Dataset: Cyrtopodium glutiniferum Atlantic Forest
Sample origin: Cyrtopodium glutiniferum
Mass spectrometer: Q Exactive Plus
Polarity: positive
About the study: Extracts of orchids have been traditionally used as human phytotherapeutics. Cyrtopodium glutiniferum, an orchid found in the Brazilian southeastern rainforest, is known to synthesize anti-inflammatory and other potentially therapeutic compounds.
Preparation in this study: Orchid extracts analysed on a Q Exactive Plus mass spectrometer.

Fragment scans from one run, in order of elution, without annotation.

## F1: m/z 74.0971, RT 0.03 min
56.050 114
57.034 29
57.046 8
58.030 45
74.097 999

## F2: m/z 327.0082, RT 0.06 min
98.985 999
116.995 35
174.993 214
251.001 101
327.011 21

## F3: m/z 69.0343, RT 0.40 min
53.003 123
69.034 999

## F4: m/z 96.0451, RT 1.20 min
68.050 24
69.034 20
96.045 999

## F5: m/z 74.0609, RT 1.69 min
56.050 753
57.034 180
57.054 41
58.030 54
58.066 41
74.061 999

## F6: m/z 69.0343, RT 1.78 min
53.003 171
53.998 5
54.007 6
69.034 999

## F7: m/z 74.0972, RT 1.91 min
56.050 408
57.034 104
57.054 29
58.030 33
58.066 24
74.097 999

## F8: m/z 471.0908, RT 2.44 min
70.066 30
84.082 29
86.097 39
167.071 23
174.921 23
265.253 22
365.108 51
471.090 999

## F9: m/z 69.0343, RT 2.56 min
53.003 189
53.999 7
69.034 999

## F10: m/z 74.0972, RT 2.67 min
56.050 364
57.034 95
57.054 21
58.030 21
58.066 22
74.097 999

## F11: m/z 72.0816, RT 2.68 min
53.003 9
53.040 24
55.055 430
56.050 31
56.059 33
57.058 171
72.082 999

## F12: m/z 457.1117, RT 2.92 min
72.082 18
85.029 28
86.097 30
99.044 20
165.110 21
187.838 23
337.758 21
347.119 22
373.178 30
457.112 999

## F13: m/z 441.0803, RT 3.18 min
50.924 31
70.066 50
107.049 54
121.866 40
137.060 81
279.027 66
356.848 55
414.923 48
441.079 999

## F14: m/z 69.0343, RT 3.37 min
53.003 178
53.998 11
69.034 999

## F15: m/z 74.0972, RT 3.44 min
56.050 255
57.034 56
57.054 13
57.071 13
58.030 34
58.066 14
74.097 999

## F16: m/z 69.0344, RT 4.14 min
53.003 172
69.034 999

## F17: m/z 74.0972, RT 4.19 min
56.050 243
57.034 73
57.054 15
58.030 36
74.097 999

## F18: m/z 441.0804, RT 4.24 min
84.081 83
137.061 44
163.881 40
406.429 42
441.081 999

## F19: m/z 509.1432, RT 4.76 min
77.922 31
107.050 42
137.060 386
138.063 210
509.144 999

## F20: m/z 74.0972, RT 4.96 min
56.050 220
57.034 53
57.054 15
58.030 25
58.066 5
74.097 999

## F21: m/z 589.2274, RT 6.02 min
69.034 47
70.066 110
85.029 63
86.097 91
109.029 73
127.039 63
129.103 59
137.060 79
159.927 53
213.126 59
322.657 68
572.521 59
579.761 50
589.230 999

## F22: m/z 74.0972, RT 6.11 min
56.050 262
57.034 75
57.054 13
58.030 32
58.066 14
74.097 999

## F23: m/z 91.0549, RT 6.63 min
65.040 106
66.043 8
91.055 999

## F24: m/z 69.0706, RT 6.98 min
53.003 999
53.040 25
53.999 35
54.007 41
69.071 103

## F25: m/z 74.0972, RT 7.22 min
56.050 270
57.034 61
57.054 16
58.030 29
58.066 9
74.097 999

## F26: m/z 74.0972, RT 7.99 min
56.050 199
57.034 59
57.054 12
58.030 28
74.097 999

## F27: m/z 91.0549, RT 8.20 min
53.003 7
65.039 108
73.085 6
91.055 999

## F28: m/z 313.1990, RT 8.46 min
137.060 15
313.199 999

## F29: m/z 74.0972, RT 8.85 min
56.050 195
57.034 42
57.054 6
58.030 24
74.097 999

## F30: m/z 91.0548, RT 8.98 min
65.039 105
66.043 7
91.055 999

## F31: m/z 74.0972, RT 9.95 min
56.050 175
57.034 43
58.030 19
74.097 999

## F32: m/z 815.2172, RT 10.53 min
70.066 54
86.097 67
107.050 103
153.936 40
205.048 81
221.963 42
588.238 48
719.264 65
815.212 999

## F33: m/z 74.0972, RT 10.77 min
56.050 188
57.035 45
57.054 12
58.030 16
74.097 999

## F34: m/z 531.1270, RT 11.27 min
107.050 128
108.053 7
263.033 72
425.085 38
531.128 999

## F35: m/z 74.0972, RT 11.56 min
56.050 208
57.034 45
57.046 6
57.054 16
58.030 15
58.066 5
74.097 999

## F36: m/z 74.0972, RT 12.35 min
56.050 137
57.034 42
57.054 10
58.030 16
74.097 999

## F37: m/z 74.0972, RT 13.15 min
56.050 147
57.034 41
57.046 5
57.054 12
58.030 13
74.097 999

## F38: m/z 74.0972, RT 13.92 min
56.050 143
57.034 37
57.054 10
58.030 15
74.097 999

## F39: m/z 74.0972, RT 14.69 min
56.050 151
57.034 35
57.046 5
57.054 11
58.030 22
74.097 999

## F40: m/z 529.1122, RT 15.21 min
60.949 10
84.082 30
98.976 12
107.050 27
237.031 15
317.071 22
367.211 16
441.782 13
485.127 25
494.175 15
503.121 15
529.114 999

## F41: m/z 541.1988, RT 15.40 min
171.057 29
283.111 39
301.120 999
302.123 122
541.199 331

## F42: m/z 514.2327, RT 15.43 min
97.065 21
353.228 66
402.732 18
496.221 28
514.227 999

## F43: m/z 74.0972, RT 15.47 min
56.050 122
57.034 29
57.054 5
58.030 17
74.097 999

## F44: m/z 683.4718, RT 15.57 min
57.187 35
113.658 36
353.230 999
354.230 296

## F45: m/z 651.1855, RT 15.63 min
59.908 308
68.096 404
99.019 372
107.049 813
159.042 999
383.957 414
496.384 410
511.339 473
603.334 544
629.043 477

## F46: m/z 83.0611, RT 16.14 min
55.055 131
56.050 204
83.061 999

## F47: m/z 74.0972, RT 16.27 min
56.050 136
57.034 32
57.054 6
58.030 19
74.097 999

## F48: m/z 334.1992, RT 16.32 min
67.055 44
81.071 53
93.070 39
95.086 71
107.086 35
109.101 41
113.060 47
119.086 35
128.167 35
137.061 37
167.837 37
169.125 37
334.200 999

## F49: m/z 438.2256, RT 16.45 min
71.087 36
84.081 92
93.071 54
95.086 72
128.032 49
129.173 44
197.930 51
242.057 103
289.333 46
294.906 43
315.364 48
353.229 66
420.275 57
438.230 999

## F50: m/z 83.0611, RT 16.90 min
55.055 70
56.050 144
72.064 12
83.061 999

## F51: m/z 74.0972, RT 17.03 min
56.050 123
57.034 25
57.046 9
57.054 9
58.030 14
74.097 999

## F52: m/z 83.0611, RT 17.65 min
55.055 82
56.050 151
83.061 999

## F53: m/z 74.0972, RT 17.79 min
56.050 137
57.034 34
58.030 21
74.097 999

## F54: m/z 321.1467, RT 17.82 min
67.055 47
83.086 27
124.151 26
147.062 24
149.097 32
248.279 31
269.719 29
292.214 28
303.160 36
321.145 999

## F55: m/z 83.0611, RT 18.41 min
55.055 101
56.050 176
83.061 999

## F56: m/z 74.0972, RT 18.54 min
56.050 127
57.034 32
57.046 11
57.054 6
58.030 19
74.097 999

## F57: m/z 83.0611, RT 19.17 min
55.055 88
56.050 142
65.040 16
83.061 999

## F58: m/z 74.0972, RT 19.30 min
56.050 128
57.034 32
57.054 9
58.030 17
74.097 999

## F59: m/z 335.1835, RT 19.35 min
335.183 999
335.220 341

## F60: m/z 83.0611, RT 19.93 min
55.055 116
56.050 124
59.925 18
59.992 17
83.061 999

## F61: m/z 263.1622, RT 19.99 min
91.055 132
93.070 66
95.086 143
107.086 61
109.102 76
111.045 150
119.086 64
128.848 69
149.133 86
176.072 75
245.091 67
263.163 999

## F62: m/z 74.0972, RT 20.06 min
56.050 139
57.034 34
57.054 9
58.030 18
74.097 999

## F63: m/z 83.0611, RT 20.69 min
55.055 61
56.050 159
83.061 999

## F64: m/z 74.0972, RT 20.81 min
56.050 120
57.034 30
57.046 5
57.054 5
58.030 15
74.097 999

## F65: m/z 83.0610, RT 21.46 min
55.055 69
56.050 150
57.044 24
75.091 34
83.061 999

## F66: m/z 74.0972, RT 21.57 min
56.050 108
57.034 24
57.046 6
58.030 17
74.097 999

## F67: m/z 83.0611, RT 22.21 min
53.876 46
56.050 115
83.061 999

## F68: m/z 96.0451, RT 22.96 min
68.050 40
69.034 31
69.046 21
96.045 999

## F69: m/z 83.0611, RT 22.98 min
56.050 93
64.886 68
79.981 61
83.061 999

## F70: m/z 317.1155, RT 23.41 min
69.070 60
88.014 50
95.086 54
96.923 62
110.052 55
164.921 109
179.155 61
184.052 57
202.084 62
275.285 54
317.115 999

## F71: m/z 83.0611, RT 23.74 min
51.176 60
56.050 95
58.922 75
83.061 999

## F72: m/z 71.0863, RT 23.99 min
52.071 57
53.003 435
53.064 69
53.778 56
55.019 90
55.055 999
55.583 61
56.050 86
57.058 539
57.198 53

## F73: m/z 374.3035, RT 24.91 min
61.006 16
90.977 38
107.050 22
262.840 20
333.147 120
334.150 66
374.304 999
